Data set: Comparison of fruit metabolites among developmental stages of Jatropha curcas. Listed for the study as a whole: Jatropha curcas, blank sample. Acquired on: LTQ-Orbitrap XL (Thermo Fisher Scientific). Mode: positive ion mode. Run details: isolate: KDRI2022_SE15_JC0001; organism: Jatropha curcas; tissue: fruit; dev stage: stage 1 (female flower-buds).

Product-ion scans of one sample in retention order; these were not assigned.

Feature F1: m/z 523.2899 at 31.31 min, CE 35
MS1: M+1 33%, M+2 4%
367.3693 51
385.2802 28
407.3663 71
425.4158 62
443.2817 883
461.1727 993
469.1984 645
487.1324 823
505.1138 999

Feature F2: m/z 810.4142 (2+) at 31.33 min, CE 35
308.2933 24
456.1433 23
665.8661 74
666.5563 65
680.0330 473
681.0217 107
722.4007 73
723.0763 76
728.1509 37
736.6193 999
737.6722 162
787.8185 90
788.6470 76
793.1253 47
793.9246 23
801.6862 137
802.5662 33
994.3974 39
995.3895 23
1065.4419 85
1066.5273 44
1164.4297 171
1165.5649 102
1166.5322 36
1221.5261 72
1222.5625 40

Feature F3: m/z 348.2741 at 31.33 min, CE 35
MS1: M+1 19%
155.1334 38
172.9275 172
195.2055 90
212.9920 999
263.1126 22
294.6878 38
295.3028 179
312.7471 239
330.2180 21

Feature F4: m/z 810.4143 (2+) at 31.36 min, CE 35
308.2593 29
456.2394 21
538.2673 25
665.8205 64
666.5109 96
680.0582 574
680.9017 77
681.5231 41
722.5858 138
723.5321 29
727.9073 54
736.5425 999
737.5274 211
787.8196 101
788.5731 107
793.1255 65
793.9047 37
801.7881 142
994.4262 47
1065.4148 103
1066.4542 44
1164.4784 185
1165.4893 127
1166.4498 44
1221.5356 91
1222.5688 43

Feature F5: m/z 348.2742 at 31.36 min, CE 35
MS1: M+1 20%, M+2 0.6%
155.0724 33
172.9635 139
195.2122 70
212.8881 999
263.1833 32
295.1935 182
312.8057 186

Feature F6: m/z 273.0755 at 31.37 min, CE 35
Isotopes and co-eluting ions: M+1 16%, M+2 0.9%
119.0477 35
120.1445 29
147.0609 592
148.0331 758
153.0243 999
154.0022 788
179.0812 30
180.2102 57
189.1793 26
190.0946 65
196.2208 25
232.0998 70
256.0611 45

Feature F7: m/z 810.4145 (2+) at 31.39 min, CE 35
308.2198 31
439.1492 20
456.2040 25
538.2157 22
555.2950 26
665.8166 65
666.6260 93
680.1183 557
681.0924 107
722.5998 146
723.6144 23
727.7370 38
736.5991 999
737.5854 184
788.0534 176
788.9119 26
793.2863 82
801.7327 134
994.5043 54
995.4319 28
1065.3250 77
1066.4531 48
1164.4739 190
1165.5337 131
1166.5713 31
1221.5920 81
1222.5706 41

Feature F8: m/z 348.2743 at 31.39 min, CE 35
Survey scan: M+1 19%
155.0459 78
173.1102 286
195.0811 69
212.9042 999
263.1947 54
295.0876 266
312.0549 23
312.8039 260
330.1583 29
331.1631 22

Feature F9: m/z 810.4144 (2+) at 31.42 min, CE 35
308.2773 61
456.1665 56
538.3440 30
555.3277 27
666.1013 278
667.1250 72
680.0647 837
681.0483 214
682.0476 35
722.3453 130
723.1946 166
727.5928 47
728.2155 48
736.3652 999
737.0751 918
738.0496 61
781.1565 25
787.9799 269
789.1387 54
792.7760 27
793.5033 106
794.5823 29
801.8806 271
994.4055 64
995.5010 33
1065.4489 158
1066.4590 62
1067.5239 30
1164.4501 335
1165.5078 195
1166.5486 86
1221.4412 135
1222.5547 79
1223.5979 38
1358.6295 24
1359.7543 30

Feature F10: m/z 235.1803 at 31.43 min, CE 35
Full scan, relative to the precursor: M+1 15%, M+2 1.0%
86.0366 999
87.1083 61
166.0621 48

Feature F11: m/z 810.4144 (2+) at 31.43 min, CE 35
308.2444 31
456.3207 23
666.2559 169
667.1819 32
679.8188 175
680.5510 579
722.7688 166
723.6390 47
728.1213 49
736.1049 59
736.7180 999
737.5129 340
788.3399 164
789.0367 62
793.2721 45
793.9500 27
794.6509 28
801.8179 279
802.4348 385
803.0632 68
994.3965 31
995.3976 46
1065.4993 68
1066.4553 88
1164.5479 177
1165.5334 214
1166.5735 55
1221.4180 58
1222.4487 109
1223.5117 31

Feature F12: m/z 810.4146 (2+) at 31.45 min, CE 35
308.1881 47
421.2402 25
456.2545 34
538.3874 27
555.3453 22
626.2361 28
665.8818 127
666.6343 139
671.2977 24
680.0935 828
680.9708 100
681.6010 42
722.6335 205
723.6274 55
727.7095 63
728.5552 50
736.3535 999
737.1208 970
787.8605 156
788.4937 101
789.2078 52
792.7927 24
793.5828 114
801.7537 190
802.5573 22
994.3890 62
995.4833 32
1065.4454 116
1066.5684 85
1164.4685 307
1165.5291 201
1166.5566 56
1221.5396 131
1222.5481 93
1223.5027 31

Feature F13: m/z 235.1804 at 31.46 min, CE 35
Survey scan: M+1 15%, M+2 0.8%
86.0300 999
87.0395 57
166.0912 44

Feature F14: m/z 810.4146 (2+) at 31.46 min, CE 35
308.1796 27
666.1461 144
666.9547 53
679.8667 178
680.5804 617
681.6623 37
722.8005 188
723.5888 49
727.9572 45
736.7759 999
737.5083 402
788.3784 130
789.1960 74
793.6124 84
794.3176 30
801.9628 238
802.5992 483
994.5457 40
995.4780 49
1065.5778 61
1066.4875 84
1067.5381 38
1137.6068 20
1164.4459 100
1165.4016 202
1166.3936 90
1221.5339 38
1222.5273 103
1223.7051 36

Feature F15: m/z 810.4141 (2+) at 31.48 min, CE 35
308.2339 26
456.2579 30
666.0370 109
666.9891 30
679.7758 284
680.5239 302
681.5331 34
722.6057 127
723.4890 42
728.2717 38
736.5947 999
737.5391 192
788.1348 158
788.9534 28
793.1272 56
793.7437 31
794.6556 21
801.7979 153
994.4008 44
995.3433 29
1065.4670 72
1066.4360 38
1164.4944 200
1165.5736 157
1221.5535 72
1222.4592 45

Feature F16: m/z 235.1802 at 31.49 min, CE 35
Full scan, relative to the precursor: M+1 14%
86.0548 999
87.1182 53
166.0524 47

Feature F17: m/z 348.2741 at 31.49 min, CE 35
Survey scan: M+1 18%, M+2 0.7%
109.1211 25
155.0338 324
173.0573 999
190.1503 21
212.9124 56
277.2839 29
295.1393 452
311.6799 20
313.2133 198
330.0579 61

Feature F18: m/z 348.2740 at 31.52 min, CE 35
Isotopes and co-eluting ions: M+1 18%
155.0842 245
172.9200 999
212.8785 58
277.3365 22
295.1313 332
311.0518 21
312.8321 340
330.1896 36

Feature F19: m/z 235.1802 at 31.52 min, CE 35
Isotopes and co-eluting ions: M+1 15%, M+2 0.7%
86.0484 999
87.0469 408
151.0054 63
166.0336 506

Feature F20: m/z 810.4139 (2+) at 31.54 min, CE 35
308.1707 28
456.1988 22
538.2708 22
666.0560 132
666.9047 46
680.0660 512
681.0649 119
722.3144 65
723.0820 104
727.6373 37
728.4877 22
736.6055 999
737.6087 201
787.8212 98
788.6082 79
793.1547 57
794.0379 35
801.6976 167
994.4476 46
995.4138 26
1065.4988 60
1066.4681 43
1164.4369 173
1165.4701 106
1166.4985 43
1221.4540 84
1222.5223 60
1223.6212 25

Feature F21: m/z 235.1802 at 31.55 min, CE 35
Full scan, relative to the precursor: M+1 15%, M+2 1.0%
86.0689 999
87.0868 55
166.0687 58

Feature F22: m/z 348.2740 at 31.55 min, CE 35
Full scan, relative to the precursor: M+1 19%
155.1233 229
172.8790 999
190.1078 22
213.1021 44
277.2094 33
295.0771 340
311.8057 41
312.8297 326
329.1895 35
330.1665 38

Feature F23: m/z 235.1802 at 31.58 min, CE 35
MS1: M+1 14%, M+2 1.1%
86.0221 999
87.0665 57
166.0628 56

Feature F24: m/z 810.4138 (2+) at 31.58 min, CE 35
308.1796 23
456.1796 26
666.0839 123
667.1166 24
679.8173 247
680.5301 289
681.5797 32
722.6394 92
723.6356 34
727.6467 26
728.5623 28
736.6030 999
737.6052 167
787.8354 72
788.5976 100
792.7201 22
793.5180 58
801.7910 270
802.6319 65
994.4102 36
995.4673 21
1065.3616 78
1066.4292 33
1164.4310 177
1165.4568 125
1166.5563 30
1221.4695 72
1222.5621 36
1223.6035 24

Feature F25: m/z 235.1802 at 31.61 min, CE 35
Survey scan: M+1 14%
86.0390 999
87.0617 64
166.0741 57

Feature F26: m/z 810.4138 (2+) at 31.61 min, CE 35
308.2654 21
456.1993 25
538.3038 21
666.0893 145
667.0761 32
679.8525 323
680.5622 304
681.4404 35
722.7038 123
723.6387 24
728.3149 35
736.5709 999
737.5406 252
787.9103 97
788.5469 116
793.1143 47
794.0612 42
801.4783 68
802.0859 258
994.3841 34
1065.4547 74
1066.5256 53
1164.5647 181
1165.5272 124
1166.5051 39
1221.5403 77
1222.5359 64
1223.5073 27

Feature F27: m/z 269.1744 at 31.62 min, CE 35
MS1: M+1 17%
78.9978 25
81.0512 111
85.0687 21
90.9479 41
95.0515 72
97.0868 51
99.0325 46
107.0853 65
111.1131 44
117.1177 76
121.1267 101
131.1742 52
133.1481 76
135.0622 198
139.0687 21
147.1104 23
149.1516 999
159.0948 555
177.0983 454
195.1071 999
212.9619 25
251.2594 102

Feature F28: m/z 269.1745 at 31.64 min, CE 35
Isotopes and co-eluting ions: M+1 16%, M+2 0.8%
79.0435 36
81.0698 147
83.0652 21
85.0915 26
91.0783 47
93.1128 152
97.0530 55
99.1229 49
107.0472 64
111.1013 69
117.1462 89
121.0766 106
131.0779 56
135.0755 240
136.1310 57
149.1228 999
159.1138 567
160.1070 49
167.1977 23
177.0488 455
178.1795 44
195.0856 967
196.1336 99
213.0831 32
227.0510 27
250.2312 30
251.2305 125
261.0947 47

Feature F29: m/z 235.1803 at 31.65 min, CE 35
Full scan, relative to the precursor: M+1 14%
86.0830 999
87.0729 60
166.0951 46

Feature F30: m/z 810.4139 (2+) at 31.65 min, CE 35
308.2657 23
456.1604 26
665.8192 87
666.6760 94
679.9037 292
680.5751 323
722.6968 127
723.5247 29
727.7807 35
736.6257 999
737.4624 235
787.8058 66
788.5822 146
793.4572 50
801.8098 397
802.4959 276
994.4310 36
995.5034 35
1065.4430 68
1066.4775 60
1067.4094 25
1164.5002 158
1165.5253 164
1166.5244 50
1221.5419 68
1222.4860 72
1223.5039 20
